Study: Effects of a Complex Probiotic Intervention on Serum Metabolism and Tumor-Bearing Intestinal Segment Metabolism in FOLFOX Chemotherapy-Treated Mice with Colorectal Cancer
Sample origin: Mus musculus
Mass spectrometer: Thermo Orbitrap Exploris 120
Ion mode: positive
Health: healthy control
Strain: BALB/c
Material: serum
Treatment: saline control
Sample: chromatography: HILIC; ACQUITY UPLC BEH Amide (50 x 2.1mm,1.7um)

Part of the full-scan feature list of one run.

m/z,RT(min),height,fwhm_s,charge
937.504,3.32,9.3e6,4,1
896.503,3.32,9.2e6,4,1
989.985,3.32,8.7e6,5,1
1112.990,3.32,8.0e6,5,1
978.506,3.32,7.6e6,4,1
925.524,3.32,7.3e6,4,1
1101.010,3.32,7.2e6,4,1
93.669,3.32,6.8e6,3,-
679.514,3.32,6.7e6,4,-
966.526,3.32,6.6e6,4,1
1019.508,3.32,6.1e6,4,1
1071.988,3.32,5.7e6,4,2
1007.528,3.32,5.2e6,3,-
1142.012,3.32,5.0e6,4,-
1130.032,3.32,5.0e6,3,-
1060.510,3.32,4.8e6,4,-
1048.530,3.32,4.6e6,3,-
1101.512,3.32,4.2e6,4,-
102.781,3.32,3.8e6,4,-
1089.531,3.32,3.7e6,3,-
1153.991,3.32,3.4e6,5,1
1142.514,3.32,3.3e6,4,-
1113.491,3.32,3.3e6,5,2
702.974,3.34,8.3e7,6,1
784.977,3.34,6.8e7,6,1
866.980,3.34,5.3e7,5,1
867.482,3.34,6.4e6,5,-
485.987,3.34,5.5e6,7,-
1194.994,3.34,4.4e6,4,-
1183.014,3.34,3.9e6,4,-
87.220,3.34,3.1e6,5,-
538.968,3.35,9.4e7,7,1
620.971,3.35,8.7e7,6,1
579.969,3.35,2.1e7,6,-
743.976,3.35,1.9e7,6,-
661.973,3.35,1.7e7,6,1
825.978,3.35,1.6e7,5,1
744.477,3.35,7.1e6,5,-
826.480,3.35,6.9e6,5,1
703.476,3.35,6.2e6,5,-
472.996,3.35,6.1e6,7,-
662.475,3.35,5.6e6,5,-
1001.965,3.35,5.5e6,5,1
621.473,3.35,5.3e6,5,-
539.470,3.35,5.2e6,7,-
78.109,3.35,4.2e6,6,-
1083.969,3.35,4.1e6,5,-
1042.966,3.35,3.8e6,5,1
961.465,3.35,3.4e6,5,-
1124.968,3.35,3.1e6,5,1
292.959,3.36,6.7e7,8,1
456.965,3.36,6.2e7,7,1
374.962,3.36,5.0e7,7,1
808.938,3.36,1.9e7,7,1
497.966,3.36,1.2e7,7,-
890.941,3.36,1.2e7,7,1
714.955,3.36,1.2e7,7,1
673.953,3.36,1.2e7,4,-
632.952,3.36,9.4e6,4,1
796.958,3.36,9.1e6,5,-
972.945,3.36,8.3e6,3,-
878.960,3.36,7.6e6,5,-
849.940,3.36,5.9e6,3,1
756.458,3.36,4.1e6,3,-
390.994,3.36,3.9e6,7,-
950.963,3.36,3.6e6,7,-
797.459,3.36,3.6e6,6,-
226.988,3.37,3.8e7,9,1
644.932,3.37,2.0e7,4,1
726.935,3.37,1.9e7,5,1
496.958,3.37,1.3e7,5,-
591.951,3.37,1.0e7,4,1
509.947,3.37,9.5e6,4,-
550.949,3.37,9.5e6,4,1
578.961,3.37,8.8e6,8,-
767.936,3.37,7.5e6,3,1
685.934,3.37,7.0e6,3,-
603.931,3.37,5.8e6,3,-
832.899,3.37,5.7e6,3,1
738.916,3.37,4.8e6,3,1
660.964,3.37,4.5e6,7,-
697.915,3.37,4.0e6,3,-
943.924,3.37,4.0e6,3,-
622.950,3.37,3.9e6,5,1
820.919,3.37,3.7e6,3,-
468.946,3.37,3.6e6,4,-
861.921,3.37,3.6e6,3,-
779.918,3.37,3.6e6,3,-
704.950,3.37,3.5e6,4,1
902.922,3.37,3.4e6,3,-
786.954,3.37,3.2e6,4,-
914.903,3.37,3.1e6,3,-
128.953,3.38,6.9e7,4,1
562.929,3.38,1.7e7,5,1
480.926,3.38,1.7e7,5,1
414.955,3.38,9.5e6,5,1
750.896,3.38,5.6e6,3,1
462.031,3.38,5.4e6,3,-
544.033,3.38,5.4e6,2,-
668.894,3.38,4.9e6,4,1
521.928,3.38,4.9e6,4,-
615.912,3.38,3.7e6,3,-
602.922,3.38,3.5e6,5,-
626.037,3.38,3.5e6,2,-
656.913,3.38,3.3e6,3,-
492.907,3.38,3.1e6,3,-
298.025,3.39,1.4e7,3,-
398.923,3.39,1.4e7,5,1
250.949,3.39,1.2e7,6,1
332.952,3.39,1.2e7,5,1
321.986,3.39,5.1e6,3,-
586.891,3.39,4.4e6,5,-
520.919,3.39,4.2e6,5,-
403.988,3.39,3.4e6,3,-
216.022,3.39,3.1e6,3,-
176.040,3.40,3.0e7,3,1
340.046,3.40,5.4e6,2,-
258.043,3.40,5.0e6,3,-
438.916,3.40,4.4e6,5,1
504.888,3.40,3.6e6,5,1
154.059,3.41,3.1e7,3,1
136.048,3.41,1.4e7,3,-
316.920,3.41,1.1e7,6,1
132.077,3.42,1.0e8,2,1
168.946,3.42,5.1e6,5,-
356.913,3.42,4.9e6,5,1
422.885,3.42,4.1e6,5,1
116.082,3.42,3.7e6,3,-
274.910,3.44,1.1e7,5,1
234.918,3.44,9.6e6,5,1
446.846,3.44,3.3e6,5,1
184.094,3.45,7.8e6,3,1
340.882,3.45,6.4e6,5,1
380.874,3.45,3.8e6,5,1
162.112,3.46,2.6e8,4,1
146.092,3.50,1.3e7,4,1
148.043,3.60,4.8e7,3,1
241.095,3.60,9.6e6,3,1
229.155,3.60,8.5e6,3,1
217.129,3.60,5.8e6,3,1
263.077,3.60,4.0e6,3,1
110.108,3.63,1.2e7,3,1
93.082,3.63,3.1e6,3,-
147.076,3.66,2.8e7,3,-
283.083,3.66,3.9e6,3,1
267.134,3.67,1.4e7,3,1
146.118,3.68,4.2e7,3,1
175.119,3.69,6.9e6,7,1
169.058,3.69,5.9e6,6,1
147.076,3.71,4.2e7,4,1
130.050,3.71,1.8e7,7,1
84.044,3.71,3.1e6,4,1
304.175,3.73,4.6e6,3,-
448.143,3.73,3.7e6,3,1
160.133,3.74,2.6e8,3,1
258.110,3.75,1.0e9,3,1
537.195,3.75,2.4e8,3,1
794.297,3.75,6.2e7,3,1
515.213,3.75,4.2e7,3,1
553.168,3.75,1.8e7,3,1
104.107,3.75,1.4e7,3,1
665.746,3.75,1.0e7,3,-
537.696,3.75,7.2e6,3,-
762.271,3.75,7.0e6,3,1
184.073,3.75,4.7e6,3,1
284.106,3.75,3.4e6,3,-
221.018,3.75,3.3e6,5,1
780.282,3.75,3.2e6,3,-
280.092,3.76,1.1e8,5,1
226.084,3.76,5.5e7,3,1
505.168,3.76,1.5e7,3,1
523.179,3.76,1.1e7,3,1
362.083,3.76,8.9e6,3,1
296.066,3.78,2.1e7,5,1
248.066,3.79,1.4e7,3,1
264.040,3.79,4.6e6,3,-
170.092,3.81,4.8e6,14,1
176.103,3.84,1.4e7,8,1
159.076,3.84,5.1e6,8,1
198.085,3.85,9.0e6,7,1
290.160,3.85,3.4e6,3,-
175.119,3.88,7.0e6,19,1
148.060,3.88,6.0e6,5,1
154.074,3.88,4.1e6,4,-
262.128,3.89,4.1e6,3,-
242.079,3.94,4.8e7,2,1
264.061,3.94,4.8e6,2,-
241.130,4.01,5.1e6,3,1
128.071,4.13,3.1e6,14,1
276.119,4.16,1.5e7,3,1
147.076,4.16,1.4e7,8,1
130.050,4.16,6.3e6,8,1
258.110,4.16,6.0e6,7,1
170.092,4.21,3.4e6,52,-
184.073,4.63,3.5e6,8,1
156.077,4.72,2.9e7,35,1
203.150,4.74,9.4e6,14,1
133.097,4.80,7.8e6,13,1
116.071,4.80,5.2e6,16,1
147.113,4.88,4.0e6,2,-
130.086,4.90,3.1e6,3,-
175.119,4.91,7.8e7,24,1
147.113,4.95,1.5e7,15,1
189.160,4.95,6.8e6,11,1
130.086,4.95,3.6e6,13,-
246.181,4.98,6.8e6,4,1
